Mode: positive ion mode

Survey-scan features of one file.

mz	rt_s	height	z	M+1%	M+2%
284.297	957	7.0e2	1	26	-
507.275	958	1.3e2	-	-	-
578.569	959	6.8e1	-	-	-
228.201	959	6.2e1	-	-	-
313.285	960	9.0e1	-	-	-
250.180	960	6.8e1	-	-	-
310.294	961	2.1e3	-	-	-
311.314	961	1.1e3	-	-	-
293.290	961	1.6e2	1	27	-
367.289	961	1.2e2	1	33	-
619.621	961	9.5e1	-	-	-
620.620	961	8.7e1	1	40	-
594.605	961	6.3e1	-	-	-
592.586	961	6.2e1	-	-	-
606.602	964	6.5e1	1	41	-
550.541	965	6.6e1	-	-	-
580.584	966	6.3e1	-	-	-
507.282	967	8.5e1	-	-	-
566.565	970	6.7e1	-	-	-
337.335	970	3.8e2	1	27	-
319.305	970	2.7e2	-	-	-
144.986	970	8.5e1	-	-	-
634.154	975	1.2e2	-	-	-
633.160	975	2.0e2	-	-	-
635.157	975	8.2e1	-	-	-
628.202	976	8.4e1	-	-	-
629.203	976	6.3e1	-	-	-
642.226	976	6.2e1	1	54	56
578.576	979	6.4e1	-	-	-
639.223	985	1.3e2	-	-	-
624.207	987	4.2e2	1	59	50
638.225	987	2.0e2	-	-	-
610.189	988	1.4e3	1	59	45
615.163	988	1.3e2	-	-	-
640.219	988	9.4e1	1	47	-
324.332	991	1.6e2	-	-	-
101.072	996	1.4e2	-	-	-
413.271	1000	7.3e2	1	29	-
391.290	1000	5.5e2	-	-	-
149.026	1000	1.5e2	-	-	-
